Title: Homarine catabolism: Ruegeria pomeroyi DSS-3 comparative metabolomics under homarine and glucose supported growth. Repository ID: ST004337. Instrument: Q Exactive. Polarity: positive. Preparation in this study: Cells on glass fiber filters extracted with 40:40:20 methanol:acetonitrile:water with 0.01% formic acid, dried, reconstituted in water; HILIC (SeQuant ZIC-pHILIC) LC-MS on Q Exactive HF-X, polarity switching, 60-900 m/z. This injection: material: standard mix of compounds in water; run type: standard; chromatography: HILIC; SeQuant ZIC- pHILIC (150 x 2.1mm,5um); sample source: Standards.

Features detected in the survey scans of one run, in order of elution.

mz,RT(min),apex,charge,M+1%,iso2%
198.149,3.54,6.4e4,-,-,-
226.848,3.54,5.6e4,-,-,-
116.107,3.54,3.2e4,-,-,-
313.176,3.56,5.5e4,-,-,-
98.985,3.56,5.5e4,-,-,-
145.064,3.56,4.8e4,-,-,-
680.480,3.56,4.2e4,-,-,-
75.100,3.56,4.0e4,-,-,-
318.134,3.57,1.5e5,-,-,-
150.174,3.57,8.9e4,-,-,-
227.117,3.57,5.7e4,-,-,-
149.979,3.57,5.1e4,-,-,-
149.982,3.57,5.1e4,-,-,-
475.298,3.57,4.9e4,-,-,-
400.244,3.57,4.6e4,-,-,-
288.290,3.57,3.7e4,-,-,-
123.888,3.57,3.4e4,-,-,-
240.142,3.59,1.1e5,-,-,-
91.055,3.59,3.8e4,-,-,-
94.040,3.60,1.1e5,-,-,-
105.045,3.60,7.6e4,-,-,-
97.040,3.60,6.8e4,-,-,-
256.165,3.60,6.2e4,-,-,-
315.158,3.60,3.8e4,-,-,-
126.103,3.65,1.6e5,-,-,-
89.071,3.65,1.6e5,-,-,-
117.066,3.65,1.6e5,-,-,-
103.087,3.65,1.6e5,-,-,-
127.087,3.65,1.3e5,-,-,-
126.066,3.65,1.3e5,-,-,-
113.071,3.65,1.3e5,-,-,-
138.066,3.65,1.1e5,-,-,-
114.066,3.65,9.3e4,-,-,-
143.082,3.65,8.9e4,-,-,-
100.051,3.65,8.7e4,-,-,-
69.045,3.65,8.0e4,-,-,-
125.108,3.65,6.4e4,-,-,-
100.040,3.65,5.4e4,-,-,-
130.061,3.65,4.8e4,-,-,-
172.097,3.65,3.8e4,-,-,-
96.056,3.65,3.8e4,-,-,-
306.181,3.65,2.3e4,-,-,-
152.084,3.67,1.2e5,-,-,-
493.327,3.67,4.7e4,-,-,-
520.356,3.67,2.7e4,-,-,-
133.063,3.67,2.3e4,-,-,-
175.123,3.68,1.0e5,-,-,-
139.050,3.68,3.7e4,-,-,-
84.058,3.68,2.8e4,-,-,-
220.133,3.70,8.8e4,-,-,-
227.970,3.72,5.9e4,-,-,-
343.982,3.72,4.0e4,-,-,-
166.086,3.72,2.7e4,-,-,-
148.039,3.72,2.4e4,-,-,-
149.060,3.72,2.3e4,-,-,-
322.000,3.72,1.8e4,-,-,-
199.169,3.73,2.3e4,-,-,-
98.097,3.73,2.3e4,-,-,-
538.164,3.73,1.9e4,-,-,-
148.004,3.73,1.8e4,-,-,-
160.097,3.73,1.7e4,-,-,-
234.185,3.75,3.7e4,-,-,-
392.288,3.75,3.5e4,-,-,-
277.118,3.75,2.5e4,-,-,-
158.081,3.75,2.4e4,-,-,-
198.112,3.75,1.5e4,-,-,-
316.284,3.76,2.8e4,-,-,-
140.107,3.76,1.9e4,-,-,-
288.253,3.76,1.8e4,-,-,-
102.055,3.76,1.6e4,-,-,-
242.158,3.76,1.5e4,-,-,-
423.183,3.78,1.8e4,-,-,-
252.109,3.80,1.6e5,-,-,-
244.191,3.80,1.8e4,-,-,-
123.117,3.80,1.5e4,-,-,-
164.107,3.81,1.6e4,-,-,-
95.050,3.81,1.5e4,-,-,-
211.996,3.83,1.7e5,-,-,-
401.102,3.83,3.8e4,-,-,-
253.023,3.83,2.2e4,-,-,-
124.039,3.83,1.8e4,-,-,-
148.096,3.83,1.6e4,-,-,-
176.030,3.83,1.6e4,-,-,-
76.040,3.84,8.7e4,-,-,-
207.018,3.84,1.7e4,-,-,-
80.027,3.84,1.5e4,-,-,-
116.071,3.86,7.7e4,-,-,-
396.048,3.86,3.0e4,-,-,-
228.123,3.88,2.0e4,-,-,-
188.128,3.88,1.9e4,-,-,-
244.118,3.88,1.9e4,-,-,-
124.095,3.88,1.7e4,-,-,-
193.159,3.88,1.6e4,-,-,-
182.048,3.89,1.6e4,-,-,-
379.022,3.91,9.1e4,-,-,-
357.040,3.91,6.1e4,-,-,-
416.977,3.91,3.6e4,-,-,-
401.004,3.92,6.1e4,-,-,-
368.050,3.92,5.3e4,-,-,-
286.102,3.94,1.9e4,-,-,-
148.096,3.94,1.7e4,-,-,-
374.066,3.96,2.5e4,-,-,-
231.041,3.96,2.2e4,-,-,-
199.180,3.96,2.1e4,-,-,-
391.093,3.96,1.9e4,-,-,-
339.345,3.97,1.2e5,-,-,-
185.059,3.97,9.0e4,-,-,-
394.996,3.97,2.1e4,-,-,-
256.263,3.99,5.1e4,-,-,-
335.057,3.99,1.9e4,-,-,-
369.111,3.99,1.9e4,-,-,-
154.061,3.99,1.8e4,-,-,-
128.018,3.99,1.7e4,-,-,-
113.035,4.01,1.5e5,-,-,-
245.113,4.01,7.4e4,-,-,-
186.112,4.01,1.6e4,-,-,-
213.148,4.01,1.5e4,-,-,-
130.061,4.02,3.6e4,-,-,-
172.884,4.02,3.3e4,-,-,-
167.049,4.02,2.7e4,-,-,-
663.454,4.02,1.5e4,-,-,-
150.112,4.04,4.7e4,-,-,-
352.084,4.04,3.1e4,-,-,-
211.169,4.04,2.4e4,-,-,-
386.137,4.04,1.8e4,-,-,-
151.123,4.04,1.5e4,-,-,-
227.163,4.04,1.5e4,-,-,-
191.111,4.05,6.2e4,-,-,-
205.988,4.05,2.3e4,-,-,-
293.078,4.05,2.0e4,-,-,-
424.363,4.05,1.7e4,-,-,-
284.295,4.05,1.6e4,-,-,-
209.059,4.05,1.5e4,-,-,-
285.200,4.05,1.5e4,-,-,-
144.066,4.07,1.5e5,-,-,-
258.279,4.07,1.9e4,-,-,-
482.084,4.07,1.5e4,-,-,-
230.248,4.08,7.2e4,-,-,-
281.150,4.10,1.4e5,1,15,-
120.081,4.13,2.0e4,-,-,-
112.062,4.15,3.9e4,-,-,-
145.986,4.15,2.4e4,-,-,-
133.063,4.15,1.9e4,-,-,-
120.056,4.15,1.8e4,-,-,-
144.138,4.15,1.7e4,-,-,-
105.070,4.15,1.6e4,-,-,-
142.117,4.15,1.5e4,-,-,-
118.123,4.16,8.0e4,-,-,-
86.097,4.16,2.8e4,-,-,-
90.055,4.18,3.6e4,-,-,-
106.075,4.18,1.5e4,-,-,-
128.107,4.20,1.7e4,-,-,-
342.202,4.21,4.3e4,-,-,-
146.081,4.21,3.2e4,-,-,-
497.085,4.21,2.0e4,-,-,-
439.101,4.23,3.4e4,-,-,-
140.082,4.24,1.7e5,-,-,-
110.072,4.24,1.7e5,-,-,-
85.077,4.24,1.6e5,-,-,-
124.087,4.24,1.4e5,-,-,-
89.071,4.24,1.3e5,-,-,-
117.066,4.24,1.2e5,-,-,-
102.067,4.24,1.2e5,-,-,-
137.082,4.24,1.1e5,-,-,-
145.097,4.24,1.0e5,-,-,-
84.056,4.24,9.7e4,-,-,-
154.097,4.24,8.5e4,-,-,-
111.092,4.24,8.0e4,-,-,-
151.097,4.24,7.6e4,-,-,-
136.087,4.24,7.5e4,-,-,-
115.087,4.24,7.4e4,-,-,-
123.067,4.24,7.0e4,-,-,-
156.077,4.24,6.7e4,-,-,-
131.082,4.24,6.2e4,-,-,-
128.082,4.24,4.9e4,-,-,-
152.082,4.24,4.5e4,-,-,-
143.081,4.24,4.2e4,-,-,-
164.093,4.24,4.2e4,-,-,-
149.082,4.24,4.1e4,-,-,-
108.056,4.24,3.0e4,-,-,-
423.084,4.24,2.9e4,-,-,-
117.102,4.24,2.9e4,-,-,-
85.051,4.24,2.8e4,-,-,-
76.076,4.24,2.8e4,-,-,-
138.103,4.24,2.5e4,-,-,-
153.077,4.24,2.3e4,-,-,-
85.040,4.24,2.2e4,-,-,-
210.058,4.24,2.0e4,-,-,-
120.066,4.24,1.9e4,-,-,-
148.087,4.24,1.8e4,-,-,-
127.050,4.24,1.7e4,-,-,-
135.067,4.24,1.7e4,-,-,-
132.077,4.24,1.6e4,-,-,-
170.129,4.24,1.5e4,-,-,-
141.102,4.24,1.5e4,-,-,-
277.095,4.28,2.8e4,-,-,-
519.067,4.28,1.7e4,-,-,-
231.251,4.28,1.5e4,-,-,-
182.048,4.31,1.9e4,-,-,-
262.124,4.36,2.3e4,-,-,-
259.147,4.37,1.8e4,-,-,-
336.311,4.37,1.5e4,-,-,-
235.080,4.40,2.2e4,-,-,-
474.893,4.40,2.1e4,-,-,-
144.175,4.42,2.6e4,-,-,-
148.097,4.42,1.8e4,-,-,-
469.938,4.42,1.8e4,-,-,-
552.870,4.42,1.5e4,-,-,-
261.121,4.43,1.2e5,-,-,-
391.960,4.43,2.5e4,-,-,-
162.009,4.43,1.7e4,-,-,-
344.298,4.43,1.6e4,-,-,-
250.051,4.45,7.1e4,-,-,-
475.297,4.47,3.3e4,-,-,-
398.087,4.47,2.2e4,-,-,-
610.184,4.47,1.8e4,-,-,-
216.067,4.47,1.6e4,-,-,-
185.129,4.48,1.8e4,-,-,-
60.067,4.48,1.6e4,-,-,-
383.399,4.50,2.4e4,-,-,-
371.363,4.50,1.8e4,-,-,-
226.835,4.50,1.7e4,-,-,-
380.337,4.50,1.7e4,-,-,-
186.076,4.50,1.6e4,-,-,-
172.153,4.50,1.5e4,-,-,-
140.082,4.51,1.4e5,-,-,-
136.087,4.51,9.6e4,-,-,-
154.098,4.51,6.8e4,-,-,-
126.103,4.51,5.5e4,-,-,-
164.093,4.51,4.5e4,-,-,-
99.067,4.51,4.2e4,-,-,-
226.053,4.51,1.9e4,-,-,-
681.484,4.51,1.8e4,-,-,-
186.112,4.51,1.5e4,-,-,-
94.046,4.53,2.3e4,-,-,-
245.095,4.53,2.1e4,-,-,-
396.916,4.53,2.0e4,-,-,-
89.108,4.55,1.9e4,-,-,-
152.071,4.56,4.4e4,-,-,-
229.199,4.56,2.5e4,-,-,-
128.954,4.56,1.8e4,-,-,-
165.147,4.58,2.5e4,-,-,-
278.211,4.58,2.3e4,-,-,-
186.185,4.58,2.0e4,-,-,-
408.368,4.58,1.5e4,-,-,-
99.056,4.59,1.6e5,-,-,-
114.066,4.59,1.5e5,-,-,-
113.071,4.59,1.5e5,-,-,-
138.066,4.59,1.5e5,-,-,-
117.066,4.59,1.4e5,-,-,-
85.077,4.59,1.4e5,-,-,-
115.087,4.59,1.3e5,-,-,-
111.056,4.59,1.3e5,-,-,-
139.087,4.59,1.3e5,-,-,-
153.077,4.59,1.2e5,-,-,-
232.119,4.59,1.2e5,-,-,-
100.051,4.59,1.1e5,-,-,-
204.124,4.59,1.1e5,-,-,-
145.097,4.59,1.1e5,-,-,-
195.123,4.59,8.8e4,-,-,-
129.066,4.59,8.6e4,-,-,-
96.056,4.59,8.1e4,-,-,-
111.067,4.59,8.0e4,-,-,-
195.088,4.59,7.2e4,-,-,-
107.061,4.59,6.5e4,-,-,-
143.082,4.59,5.9e4,-,-,-
137.071,4.59,5.5e4,-,-,-
203.105,4.59,5.3e4,-,-,-
198.124,4.59,4.0e4,-,-,-
217.108,4.59,3.5e4,-,-,-
221.138,4.59,3.4e4,-,-,-
84.045,4.59,3.4e4,-,-,-
85.040,4.59,3.2e4,-,-,-
159.076,4.59,2.8e4,-,-,-
133.064,4.59,2.8e4,-,-,-
102.055,4.59,2.1e4,-,-,-
257.150,4.59,2.0e4,-,-,-
189.139,4.59,1.9e4,-,-,-
102.092,4.61,6.8e4,-,-,-
60.058,4.61,6.6e4,-,-,-
68.050,4.62,5.0e4,-,-,-
236.073,4.62,2.8e4,-,-,-
154.123,4.62,2.4e4,-,-,-
167.107,4.62,1.7e4,-,-,-
140.045,4.62,1.5e4,-,-,-
148.096,4.64,1.9e4,-,-,-
147.076,4.65,2.4e4,-,-,-
438.378,4.65,2.3e4,-,-,-
222.149,4.67,2.5e4,-,-,-
123.040,4.67,2.5e4,-,-,-
275.175,4.68,2.7e4,-,-,-
396.916,4.68,2.6e4,-,-,-
62.982,4.68,2.3e4,-,-,-
162.111,4.68,2.2e4,-,-,-
130.050,4.70,1.0e5,-,-,-
244.264,4.70,3.6e4,-,-,-
139.123,4.70,3.0e4,-,-,-
332.185,4.70,2.6e4,-,-,-
538.162,4.71,2.0e4,-,-,-
99.092,4.71,1.6e4,-,-,-
115.123,4.71,1.5e4,-,-,-
158.154,4.73,3.1e4,-,-,-
374.023,4.73,2.6e4,-,-,-
224.164,4.73,2.5e4,-,-,-
193.134,4.73,2.4e4,-,-,-
151.131,4.75,4.6e4,-,-,-
105.045,4.76,6.3e4,-,-,-
346.081,4.76,6.1e4,-,-,-
142.123,4.76,3.0e4,-,-,-
151.123,4.76,1.8e4,-,-,-
65.027,4.78,2.9e4,-,-,-
115.095,4.78,2.4e4,-,-,-
91.055,4.79,7.0e4,-,-,-
136.022,4.79,3.2e4,-,-,-
179.126,4.79,2.2e4,-,-,-
180.102,4.79,2.0e4,-,-,-
153.091,4.79,1.5e4,-,-,-
480.195,4.81,4.0e4,-,-,-
152.047,4.81,3.9e4,-,-,-
164.067,4.81,3.6e4,-,-,-
168.123,4.81,2.9e4,-,-,-
97.065,4.82,2.5e4,-,-,-
149.060,4.82,2.3e4,-,-,-
127.050,4.82,1.5e4,-,-,-
267.120,4.84,5.5e4,-,-,-
317.103,4.84,2.6e4,-,-,-
177.088,4.84,2.1e4,-,-,-
119.035,4.85,8.1e4,-,-,-
481.186,4.85,5.3e4,-,-,-
163.075,4.85,4.4e4,-,-,-
150.027,4.85,3.3e4,-,-,-
95.086,4.85,2.9e4,-,-,-
397.146,4.85,2.9e4,-,-,-
372.078,4.87,5.7e4,-,-,-
461.181,4.87,4.0e4,-,-,-
475.297,4.87,2.8e4,-,-,-
88.113,4.87,2.8e4,-,-,-
374.024,4.87,2.5e4,-,-,-
123.939,4.87,2.2e4,-,-,-
178.072,4.87,2.2e4,-,-,-
134.097,4.88,2.6e4,-,-,-
266.966,4.90,3.9e4,-,-,-
400.887,4.90,3.8e4,-,-,-
309.130,4.90,3.7e4,-,-,-
166.086,4.90,2.9e4,-,-,-
226.828,4.90,2.8e4,-,-,-
143.082,4.90,2.2e4,-,-,-
243.207,4.91,3.3e4,-,-,-
164.136,4.91,2.9e4,-,-,-
438.379,4.91,2.3e4,-,-,-
66.035,4.93,3.5e4,-,-,-
177.088,4.93,3.2e4,-,-,-
67.042,4.94,3.4e4,-,-,-
137.059,4.96,1.1e5,-,-,-
269.248,4.96,3.8e4,-,-,-
229.199,4.96,3.2e4,-,-,-
172.097,4.96,2.6e4,-,-,-
211.169,4.96,2.3e4,-,-,-
350.326,4.96,2.0e4,-,-,-
195.088,4.96,1.9e4,-,-,-
148.095,4.96,1.8e4,-,-,-
112.076,4.97,2.6e4,-,-,-
493.327,4.97,2.4e4,-,-,-
605.438,4.99,2.9e4,-,-,-
123.896,4.99,1.8e4,-,-,-
537.166,5.00,2.7e4,-,-,-
109.051,5.00,2.5e4,-,-,-
213.094,5.00,2.4e4,-,-,-
123.942,5.00,2.2e4,-,-,-
126.091,5.02,2.2e4,-,-,-
102.055,5.02,2.0e4,-,-,-
227.163,5.02,1.5e4,-,-,-
160.062,5.04,2.6e4,-,-,-
162.111,5.04,2.2e4,-,-,-
258.279,5.04,2.0e4,-,-,-
111.067,5.05,3.2e4,-,-,-
123.041,5.05,3.1e4,-,-,-
160.097,5.05,2.6e4,-,-,-
400.887,5.05,2.1e4,-,-,-
214.143,5.05,1.6e4,-,-,-
105.045,5.07,5.9e4,-,-,-
82.053,5.07,4.9e4,-,-,-
134.097,5.07,2.8e4,-,-,-
139.018,5.07,2.2e4,-,-,-
123.943,5.07,2.2e4,-,-,-
538.163,5.07,2.1e4,-,-,-
199.169,5.07,2.1e4,-,-,-
220.170,5.07,2.0e4,-,-,-
139.123,5.08,2.7e4,-,-,-
165.139,5.08,2.5e4,-,-,-
278.211,5.08,2.3e4,-,-,-
180.102,5.08,1.8e4,-,-,-
140.082,5.10,7.8e4,-,-,-
137.082,5.10,7.0e4,-,-,-
124.087,5.10,6.8e4,-,-,-
136.087,5.10,4.4e4,-,-,-
96.081,5.10,2.6e4,-,-,-
102.128,5.10,2.3e4,-,-,-
128.071,5.10,2.3e4,-,-,-
148.087,5.10,2.1e4,-,-,-
